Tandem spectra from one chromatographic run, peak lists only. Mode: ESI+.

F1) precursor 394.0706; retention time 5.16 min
394.072: 100; 171.060: 50; 377.266: 15; 211.142: 13; 335.144: 13; 367.179: 13; 383.180: 12; 275.033: 12; 389.235: 12; 161.029: 10
191.149: 10; 348.081: 10; 338.820: 9; 392.247: 9; 111.120: 9; 231.119: 9; 310.146: 9; 385.203: 9

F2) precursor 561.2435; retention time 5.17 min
561.242: 100; 501.231: 20; 559.314: 19; 261.114: 17; 335.219: 13; 447.276: 12; 187.053: 12; 321.205: 11; 361.222: 11; 273.159: 9
370.197: 9; 322.115: 9; 540.985: 8; 89.061: 8; 381.188: 8; 174.140: 8; 353.198: 8; 421.222: 8

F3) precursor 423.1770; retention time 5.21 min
423.181: 100; 163.078: 19; 173.133: 14; 133.066: 14; 241.188: 14; 139.077: 12; 262.124: 12; 200.101: 12; 298.176: 12; 365.940: 11
393.167: 11; 181.189: 11; 218.089: 11; 185.154: 11; 190.137: 11; 215.104: 10; 217.203: 10; 125.062: 10

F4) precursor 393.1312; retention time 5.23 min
393.135: 100; 391.249: 18; 374.275: 16; 180.165: 15; 313.148: 13; 193.160: 12; 195.131: 12; 391.374: 12; 199.069: 11; 123.044: 11
89.058: 10; 224.115: 10; 96.042: 10; 167.108: 10; 361.272: 9; 163.149: 9; 337.157: 8; 377.220: 8

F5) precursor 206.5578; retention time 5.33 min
105.034: 100; 197.013: 26; 204.052: 18; 195.048: 16; 179.002: 15; 150.983: 12; 95.050: 11; 165.113: 10; 198.020: 8; 106.037: 8
146.085: 6; 178.978: 6; 160.990: 6; 190.116: 6; 195.769: 5; 169.087: 5; 187.115: 5; 125.026: 4

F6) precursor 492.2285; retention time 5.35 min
334.097: 100; 149.059: 22; 105.032: 11; 475.105: 10; 335.101: 10; 215.023: 8; 197.013: 4; 285.065: 4; 179.002: 4; 371.082: 4
267.055: 3; 160.990: 3; 389.089: 3; 335.168: 2; 336.093: 2

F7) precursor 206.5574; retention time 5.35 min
105.034: 100; 197.013: 24; 195.053: 15; 165.114: 12; 150.984: 11; 124.087: 8; 77.038: 7; 148.088: 7; 204.050: 7; 178.974: 7
160.991: 7; 136.095: 7; 106.035: 6; 195.010: 6; 104.937: 5; 133.988: 5; 167.000: 5; 131.895: 5

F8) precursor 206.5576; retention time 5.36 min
105.034: 100; 195.052: 30; 204.055: 30; 165.115: 24; 197.012: 23; 179.001: 13; 132.976: 11; 148.083: 9; 95.047: 8; 106.038: 7
180.001: 6; 195.202: 6; 117.848: 5; 196.120: 5; 83.060: 5; 142.071: 5; 124.081: 5; 171.002: 4

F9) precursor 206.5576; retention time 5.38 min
105.034: 100; 197.013: 41; 165.116: 30; 195.050: 17; 106.035: 16; 179.000: 16; 148.087: 10; 204.057: 8; 179.140: 7; 196.052: 6
160.988: 6; 95.041: 5; 116.997: 5; 150.986: 5; 166.100: 5; 165.082: 4

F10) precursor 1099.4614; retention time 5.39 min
1099.457: 100; 1039.437: 11; 979.414: 10; 919.393: 9; 739.341: 5; 980.411: 4; 233.131: 3; 166.074: 3; 799.353: 3; 417.252: 3
538.286: 3; 920.380: 3; 1040.461: 3; 859.370: 3; 205.101: 3; 219.116: 3; 1040.398: 3; 1095.550: 3

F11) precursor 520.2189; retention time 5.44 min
149.060: 100; 184.074: 54; 293.104: 21; 193.085: 21; 150.063: 16; 105.034: 10; 337.134: 6; 294.104: 5; 99.045: 5; 125.000: 5
151.067: 5; 518.297: 5; 356.102: 5; 518.371: 4; 517.276: 4; 503.174: 4; 517.389: 4; 137.099: 4

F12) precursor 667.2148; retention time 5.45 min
337.104: 100; 338.107: 25; 353.101: 13; 339.252: 11; 233.080: 7; 373.226: 6; 355.217: 4; 337.235: 4; 339.110: 2; 354.101: 2

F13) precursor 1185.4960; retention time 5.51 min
1185.492: 100; 1125.486: 15; 1126.498: 11; 1005.436: 11; 1065.455: 11; 945.412: 8; 1066.451: 6; 825.371: 6; 826.381: 6; 885.387: 5
183.120: 4; 946.417: 4; 221.131: 4; 1006.422: 4; 207.118: 4; 623.329: 4; 563.306: 4; 234.138: 4

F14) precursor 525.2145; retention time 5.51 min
525.210: 100; 305.098: 12; 409.127: 9; 261.111: 7; 306.105: 5; 403.171: 5; 157.084: 5; 117.093: 5; 189.016: 4; 277.176: 4
149.062: 4; 404.159: 4; 134.990: 4; 137.095: 4; 311.196: 3; 160.123: 3; 147.112: 3; 162.134: 3

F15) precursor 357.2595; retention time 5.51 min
357.261: 100; 163.075: 10; 249.061: 6; 333.122: 5; 105.033: 4; 176.006: 4; 327.206: 3; 163.151: 3; 191.150: 3; 261.234: 3
279.244: 3; 326.226: 3; 195.082: 3; 210.071: 3; 346.067: 3; 111.083: 2; 193.007: 2; 292.950: 2

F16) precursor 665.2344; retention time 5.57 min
351.121: 100; 337.105: 43; 352.125: 18; 338.107: 11; 353.129: 4

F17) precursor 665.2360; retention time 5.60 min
351.120: 100; 337.105: 71; 352.125: 18; 338.108: 14; 339.107: 3; 353.128: 2

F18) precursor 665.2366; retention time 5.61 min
351.120: 100; 337.106: 82; 352.123: 21; 338.107: 16; 663.430: 4; 335.128: 4; 339.113: 2; 353.127: 2

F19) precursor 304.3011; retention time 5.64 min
212.237: 100; 91.054: 58; 256.200: 16; 153.040: 15; 275.079: 15; 294.163: 15; 153.123: 12; 260.203: 12; 144.083: 12; 213.244: 12
247.173: 12; 223.122: 11; 207.082: 11; 285.057: 11; 302.211: 10; 257.071: 10; 89.059: 9; 98.103: 9

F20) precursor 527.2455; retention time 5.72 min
527.247: 100; 511.379: 12; 89.057: 12; 127.110: 12; 510.262: 12; 242.280: 11; 183.140: 11; 512.400: 10; 211.134: 9; 301.853: 8
495.282: 8; 261.178: 8; 525.317: 8; 276.097: 7; 261.115: 7; 338.097: 7; 467.223: 7; 469.353: 7

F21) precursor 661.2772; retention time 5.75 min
347.160: 100; 348.165: 29; 337.106: 27; 345.182: 14; 365.135: 10; 235.029: 7; 313.231: 6; 317.051: 6; 451.049: 5; 347.220: 5
331.144: 5; 347.090: 5; 338.111: 5; 451.344: 5; 177.115: 5; 301.850: 5; 104.065: 4; 291.095: 4

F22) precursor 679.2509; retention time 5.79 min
337.105: 100; 365.136: 60; 338.107: 17; 366.139: 15; 339.112: 3; 677.341: 3

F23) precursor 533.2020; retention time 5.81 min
362.128: 100; 503.139: 22; 163.074: 19; 105.033: 18; 363.133: 11; 504.139: 7; 215.022: 4; 197.012: 3; 160.992: 3; 364.124: 3
179.001: 3; 521.148: 3; 399.112: 2; 505.146: 2; 164.080: 2

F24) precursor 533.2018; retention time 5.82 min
362.128: 100; 503.139: 18; 163.076: 14; 105.033: 11; 363.132: 9; 504.141: 6; 531.366: 5; 215.023: 3

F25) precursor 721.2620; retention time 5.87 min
365.135: 100; 379.117: 66; 366.139: 28; 163.075: 21; 380.118: 9; 367.150: 4; 717.978: 4; 381.122: 4; 537.312: 3; 89.061: 3
242.282: 3; 367.116: 3; 379.064: 3; 164.080: 3; 133.085: 3; 378.072: 3; 719.525: 2; 380.868: 2

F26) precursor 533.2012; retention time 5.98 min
362.128: 100; 163.075: 23; 503.138: 15; 105.034: 11; 399.111: 10; 363.130: 10; 197.012: 5; 215.023: 5; 521.146: 5; 504.142: 5
301.110: 5; 149.061: 5; 164.079: 4; 364.127: 3; 179.001: 3; 381.100: 3

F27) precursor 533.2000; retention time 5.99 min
362.128: 100; 163.075: 15; 503.139: 12; 363.131: 11; 105.033: 8; 399.112: 6; 301.109: 4; 197.012: 3; 215.022: 3; 504.142: 3
521.146: 3; 364.126: 2

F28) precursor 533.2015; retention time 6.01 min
362.128: 100; 163.075: 12; 363.132: 12; 503.140: 10; 105.033: 7; 399.113: 6; 521.150: 5; 301.110: 4; 504.141: 3; 215.023: 3
364.128: 3; 197.012: 2

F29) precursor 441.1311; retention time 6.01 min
163.075: 100; 101.071: 13; 164.078: 12; 105.035: 12; 343.161: 3; 344.155: 2; 425.319: 2

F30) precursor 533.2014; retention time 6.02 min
362.128: 100; 163.076: 15; 363.131: 11; 503.141: 10; 105.033: 7; 399.111: 7; 521.148: 7; 215.023: 5; 301.109: 5; 197.013: 4
504.143: 3; 364.127: 2; 381.104: 2; 522.151: 2; 179.001: 2; 400.113: 2

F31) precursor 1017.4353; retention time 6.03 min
675.287: 100; 676.288: 33; 1014.108: 20; 1013.604: 19; 677.293: 14; 375.045: 14; 1014.615: 13; 1017.426: 13; 365.138: 9; 163.076: 6
693.296: 5; 679.283: 4; 1015.117: 4; 553.254: 4; 678.290: 4; 369.163: 3; 497.084: 3; 554.250: 3

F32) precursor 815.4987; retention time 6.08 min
815.490: 100; 813.013: 45; 813.512: 39; 133.086: 12; 89.059: 11; 177.112: 9; 247.206: 8; 291.231: 6; 811.534: 5; 451.230: 3
221.139: 3; 147.080: 3; 243.154: 3; 87.043: 3; 812.485: 3; 166.090: 3; 495.262: 2; 804.999: 2

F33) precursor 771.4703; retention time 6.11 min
771.463: 100; 768.985: 48; 769.485: 38; 133.086: 11; 89.060: 10; 177.112: 8; 247.206: 4; 291.232: 4; 265.165: 3; 760.475: 3
221.138: 3; 768.461: 3; 451.232: 3; 243.153: 2; 760.976: 2; 85.101: 2; 199.125: 2; 87.043: 2

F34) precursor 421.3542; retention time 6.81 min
239.149: 100; 421.354: 74; 89.060: 66; 133.086: 60; 177.110: 16; 240.153: 15; 195.126: 8; 151.095: 8; 113.134: 7; 183.213: 6
315.285: 5; 134.087: 5; 90.063: 4; 271.268: 4; 99.121: 4; 221.143: 3; 85.100: 3; 127.148: 3

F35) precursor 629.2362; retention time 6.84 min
629.235: 100; 325.197: 11; 261.110: 11; 409.127: 10; 337.104: 6; 427.354: 5; 133.088: 4; 262.115: 4; 507.200: 4; 410.127: 4
611.469: 4; 311.259: 4; 89.060: 3; 338.109: 3; 339.119: 3; 326.199: 3; 149.060: 3; 177.114: 3

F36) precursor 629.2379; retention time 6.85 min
629.235: 100; 409.122: 20; 325.197: 15; 261.108: 13; 507.202: 12; 410.131: 7; 337.103: 6; 89.061: 6; 133.085: 4; 149.058: 4
611.474: 4; 508.206: 4; 627.414: 4; 338.112: 3; 385.168: 3; 311.249: 3; 262.114: 2; 627.457: 2

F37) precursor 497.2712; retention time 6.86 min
497.273: 100; 479.383: 7; 283.176: 5; 89.060: 4; 495.346: 4; 441.214: 3; 103.038: 3; 442.216: 3; 480.361: 3; 494.327: 3
395.200: 3; 131.084: 3; 495.415: 3; 173.027: 3; 385.215: 3; 495.304: 3; 101.066: 2; 195.131: 2

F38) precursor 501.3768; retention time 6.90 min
501.376: 100; 499.372: 29; 499.280: 3; 498.284: 2; 498.371: 2; 89.059: 1; 233.120: 1; 498.332: 1; 485.353: 1; 261.110: 1
277.196: 1; 494.361: 1; 207.182: 1; 249.135: 1; 427.787: 1; 499.215: 1; 99.118: 1; 198.108: 1

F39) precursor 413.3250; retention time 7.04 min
413.325: 100; 411.363: 15; 411.313: 3; 149.063: 2; 163.148: 1; 81.071: 1; 275.268: 1; 161.100: 1; 276.285: 1; 219.150: 1
149.131: 1; 147.114: 1; 211.154: 1; 83.085: 1; 234.856: 1; 289.308: 1; 172.123: 1; 120.092: 1

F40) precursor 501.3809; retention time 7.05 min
501.377: 100; 499.376: 20; 482.379: 3; 498.396: 2; 173.021: 1; 484.362: 1; 411.335: 1; 498.335: 1; 133.090: 1; 412.327: 1
498.364: 1; 154.084: 1; 155.020: 1; 389.206: 1; 105.037: 1; 415.253: 1; 445.321: 1; 177.125: 1

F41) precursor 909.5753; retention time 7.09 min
909.573: 100; 907.615: 17; 907.544: 11; 905.586: 10; 864.574: 8; 906.603: 8; 905.666: 7; 489.314: 7; 533.345: 6; 436.310: 6
183.115: 6; 239.177: 5; 440.292: 5; 502.773: 5; 565.342: 5; 863.587: 5; 667.361: 5; 665.432: 5

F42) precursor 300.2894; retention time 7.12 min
300.286: 100; 265.261: 12; 254.749: 10; 83.086: 9; 98.100: 9; 144.086: 9; 177.166: 9; 201.147: 9; 128.107: 9; 170.197: 8
102.924: 8; 298.177: 8; 298.348: 8; 100.078: 7; 189.122: 7; 230.008: 7; 167.145: 7; 240.267: 7

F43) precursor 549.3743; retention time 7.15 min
549.380: 100; 547.358: 15; 546.409: 8; 547.302: 6; 337.104: 4; 547.404: 4; 214.135: 3; 244.168: 3; 131.071: 3; 185.119: 3
279.324: 2; 338.094: 2; 173.086: 2; 528.001: 2; 195.107: 2; 546.302: 2; 167.102: 2; 546.328: 2

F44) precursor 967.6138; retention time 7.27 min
967.624: 100; 963.669: 14; 497.279: 10; 87.042: 9; 965.610: 9; 964.657: 9; 964.606: 9; 922.643: 8; 863.570: 7; 921.609: 7
951.621: 7; 498.268: 7; 922.583: 6; 439.282: 5; 136.046: 5; 265.167: 5; 291.194: 5; 949.654: 5

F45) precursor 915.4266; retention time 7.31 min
601.312: 100; 602.315: 31; 315.097: 9; 789.988: 8; 603.318: 5; 259.033: 4; 677.977: 4; 499.247: 4; 179.066: 4; 527.239: 3
545.248: 3; 565.968: 3; 321.928: 2; 602.256: 2

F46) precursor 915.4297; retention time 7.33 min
601.312: 100; 602.315: 28; 315.097: 10; 789.992: 6; 603.315: 6; 259.033: 5; 179.068: 5; 527.237: 5; 677.973: 4; 545.247: 4
247.932: 3; 321.929: 2; 565.965: 2

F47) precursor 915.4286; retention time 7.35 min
601.312: 100; 602.315: 29; 315.098: 9; 603.315: 7; 259.034: 5; 789.989: 5; 179.068: 4; 677.977: 3; 545.249: 3; 499.245: 3
247.931: 2; 565.965: 2; 527.238: 2

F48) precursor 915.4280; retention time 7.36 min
601.311: 100; 602.316: 31; 315.097: 8; 259.033: 6; 603.320: 6; 677.975: 6; 789.988: 5; 527.239: 3; 545.249: 3; 499.241: 3
911.632: 3; 247.932: 3; 321.930: 2; 565.964: 2; 912.638: 2; 471.176: 2

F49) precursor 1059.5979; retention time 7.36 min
601.311: 100; 602.314: 33; 315.096: 10; 603.313: 6; 499.242: 6; 527.240: 4; 545.247: 4; 179.069: 3; 259.035: 3; 471.178: 3
369.109: 2

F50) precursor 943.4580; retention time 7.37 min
601.312: 100; 602.320: 25; 485.361: 17; 315.100: 12; 483.379: 11; 481.278: 6; 179.066: 5; 527.251: 5; 480.266: 4; 471.174: 4
545.247: 4; 601.239: 4; 603.321: 4; 486.362: 4; 546.256: 4; 528.240: 3; 939.619: 3; 443.178: 3

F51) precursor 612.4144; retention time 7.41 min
612.414: 100; 117.090: 17; 609.927: 9; 215.150: 9; 601.424: 7; 610.435: 6; 608.875: 6; 609.408: 5; 331.218: 5; 273.189: 5
601.921: 5; 186.120: 4; 609.366: 4; 175.133: 4; 429.367: 4; 609.469: 4; 81.033: 4; 244.168: 4

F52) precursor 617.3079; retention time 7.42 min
617.307: 100; 315.096: 11; 615.430: 8; 614.435: 7; 401.286: 6; 269.134: 6; 259.036: 5; 331.093: 4; 613.918: 4; 487.170: 4
179.065: 4; 333.102: 3; 613.437: 3; 561.240: 3; 600.423: 3; 167.071: 3; 301.123: 2; 337.097: 2

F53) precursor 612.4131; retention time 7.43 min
612.415: 100; 595.336: 9; 180.989: 6; 610.430: 6; 99.081: 5; 503.321: 4; 186.125: 4; 561.248: 4; 233.173: 4; 601.930: 4
609.840: 4; 609.384: 4; 117.089: 4; 610.346: 4; 596.320: 3; 179.070: 3; 244.165: 3; 175.134: 3

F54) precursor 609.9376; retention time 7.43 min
607.413: 100; 608.375: 86; 215.144: 84; 186.109: 75; 601.435: 74; 595.328: 72; 117.091: 55; 601.933: 55; 99.117: 49; 591.465: 48
596.332: 48; 180.986: 46; 521.269: 46; 195.105: 42; 175.133: 41; 365.144: 41; 171.114: 39; 267.150: 35

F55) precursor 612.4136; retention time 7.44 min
612.417: 100; 117.089: 8; 595.324: 8; 609.320: 7; 610.348: 6; 609.937: 6; 610.417: 6; 180.991: 5; 186.121: 4; 601.416: 4
273.186: 4; 609.404: 4; 175.128: 4; 291.218: 4; 89.060: 4; 233.173: 3; 389.266: 3; 205.161: 3

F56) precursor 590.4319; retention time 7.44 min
117.091: 100; 233.173: 38; 291.214: 35; 87.044: 33; 143.034: 28; 175.135: 26; 173.113: 25; 293.214: 24; 587.388: 22; 209.053: 21
99.080: 21; 118.101: 20; 587.430: 18; 108.087: 16; 587.828: 16; 587.890: 16; 321.188: 16; 282.283: 15

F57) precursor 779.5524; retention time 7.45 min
779.546: 100; 776.482: 17; 775.468: 14; 337.108: 13; 776.524: 8; 777.953: 7; 775.541: 7; 467.265: 7; 467.343: 6; 481.255: 6
694.003: 5; 365.139: 5; 775.576: 5; 363.218: 5; 385.243: 5; 437.305: 5; 681.466: 5; 777.520: 5

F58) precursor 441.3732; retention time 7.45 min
423.364: 100; 441.370: 97; 427.358: 46; 405.350: 41; 425.338: 36; 439.337: 31; 219.175: 25; 175.148: 24; 147.115: 24; 191.179: 24
137.133: 23; 95.084: 19; 133.098: 19; 211.147: 19; 327.273: 19; 119.086: 19; 135.115: 18; 187.148: 18

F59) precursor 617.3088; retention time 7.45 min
617.305: 100; 401.281: 15; 269.135: 15; 615.426: 13; 315.096: 11; 179.069: 10; 614.432: 8; 389.166: 8; 561.245: 7; 351.143: 6
613.917: 6; 333.108: 5; 487.161: 5; 259.037: 5; 275.030: 5; 334.107: 4; 401.235: 4; 317.181: 4

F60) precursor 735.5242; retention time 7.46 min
735.521: 100; 733.472: 8; 732.515: 5; 732.435: 4; 83.087: 4; 365.137: 4; 731.456: 4; 731.570: 3; 337.108: 3; 503.294: 3
572.447: 3; 538.454: 3; 729.343: 3; 733.548: 3; 133.083: 3; 722.510: 3; 186.120: 3; 424.229: 3

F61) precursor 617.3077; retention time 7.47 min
617.307: 100; 315.097: 7; 401.289: 6; 561.248: 5; 615.427: 5; 259.035: 5; 614.428: 5; 269.132: 4; 615.461: 4; 331.092: 4
613.930: 4; 613.430: 4; 389.168: 4; 316.104: 4; 233.086: 3; 179.068: 3; 615.392: 3; 487.173: 3

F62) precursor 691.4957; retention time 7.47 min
691.497: 100; 689.365: 9; 685.434: 4; 215.181: 3; 685.946: 3; 689.480: 3; 337.109: 3; 688.480: 3; 365.137: 2; 305.159: 2
85.101: 2; 289.180: 2; 285.230: 2; 688.396: 2; 227.180: 2; 501.662: 2; 326.211: 2; 323.153: 2

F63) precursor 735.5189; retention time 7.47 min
735.526: 100; 135.081: 9; 277.220: 8; 733.509: 7; 85.103: 6; 731.444: 6; 337.108: 6; 365.137: 6; 369.183: 6; 732.467: 6
177.116: 6; 134.090: 5; 729.401: 5; 538.338: 5; 269.189: 5; 333.287: 5; 169.026: 4; 213.112: 4

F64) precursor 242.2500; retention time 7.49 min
242.247: 100; 85.101: 34; 132.861: 29; 207.143: 17; 147.116: 15; 186.930: 15; 130.072: 14; 183.106: 14; 224.235: 12

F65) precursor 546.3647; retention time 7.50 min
381.188: 100; 251.056: 89; 455.260: 75; 177.054: 68; 325.129: 52; 223.059: 32; 207.066: 30; 543.398: 23; 179.069: 22; 382.194: 20
279.122: 20; 269.064: 19; 307.119: 18; 451.273: 17; 241.073: 15; 252.061: 15; 326.130: 13; 297.132: 13

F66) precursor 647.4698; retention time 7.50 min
647.470: 100; 337.103: 45; 645.449: 4; 207.096: 4; 338.113: 4; 645.963: 3; 644.527: 3; 644.472: 3; 337.050: 3; 636.971: 2
358.246: 2; 644.390: 2; 89.060: 2; 452.230: 2; 627.482: 2; 289.171: 2; 627.968: 2; 90.064: 2

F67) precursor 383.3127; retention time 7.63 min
383.314: 100; 338.337: 39; 359.187: 8; 339.346: 7; 142.128: 6; 321.313: 6; 341.184: 5; 303.311: 5; 81.069: 5; 185.012: 5
381.298: 4; 381.328: 4; 83.089: 4; 97.098: 4; 135.123: 4; 177.166: 4; 198.186: 4; 296.300: 4

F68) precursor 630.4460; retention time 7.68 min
619.398: 100; 175.131: 96; 186.124: 69; 215.150: 66; 117.093: 61; 627.440: 54; 619.887: 50; 273.185: 37; 233.176: 36; 124.997: 33
620.391: 32; 101.071: 25; 463.253: 25; 628.510: 23; 149.923: 23; 115.071: 23; 505.330: 23; 157.118: 22

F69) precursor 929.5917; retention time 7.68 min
929.593: 100; 577.386: 21; 925.644: 12; 926.631: 12; 533.366: 9; 489.343: 8; 927.570: 8; 578.396: 7; 908.604: 6; 927.657: 6
401.294: 6; 367.114: 6; 925.553: 5; 515.338: 5; 89.058: 5; 427.306: 5; 534.372: 5; 551.309: 5

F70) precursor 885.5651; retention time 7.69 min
885.571: 100; 533.369: 19; 881.614: 14; 883.611: 11; 489.332: 10; 595.323: 8; 882.604: 8; 882.565: 8; 577.386: 7; 411.141: 6
471.337: 6; 534.366: 6; 445.312: 5; 882.672: 5; 864.598: 5; 455.173: 5; 133.088: 4; 419.193: 3

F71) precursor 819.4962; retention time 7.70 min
819.499: 100; 817.550: 7; 817.479: 5; 184.074: 5; 337.107: 5; 483.385: 5; 481.362: 4; 445.314: 4; 509.316: 4; 816.526: 4
441.315: 3; 815.992: 3; 371.164: 3; 429.239: 3; 815.546: 3; 815.612: 3; 710.487: 3; 404.329: 3

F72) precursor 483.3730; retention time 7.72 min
483.378: 100; 481.368: 17; 227.130: 3; 85.099: 2; 327.288: 2; 125.001: 2; 81.064: 2; 110.106: 2; 481.313: 2; 437.344: 2
403.208: 1; 132.983: 1; 189.113: 1; 376.782: 1; 227.100: 1; 125.098: 1; 439.062: 1; 230.162: 1

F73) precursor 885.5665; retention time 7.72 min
885.568: 100; 533.363: 14; 489.340: 11; 411.140: 7; 883.546: 5; 534.363: 5; 507.275: 5; 471.329: 4; 595.321: 4; 881.627: 4
578.403: 4; 882.534: 4; 490.339: 4; 883.605: 4; 445.378: 4; 339.249: 3; 882.663: 3; 367.115: 3

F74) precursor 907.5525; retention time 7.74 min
907.552: 100; 357.265: 3; 905.638: 3; 337.095: 3; 593.335: 3; 903.649: 3; 640.912: 3; 904.469: 2; 904.575: 2; 124.998: 2
905.572: 2; 904.624: 2; 524.261: 2; 418.475: 2; 143.106: 2; 191.108: 2; 247.079: 2; 90.065: 2

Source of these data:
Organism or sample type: Homo sapiens
Mass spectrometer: maXis
Material: feces
Project: Danone fermentation study
Tags: fecal, fermentation, fermented foods
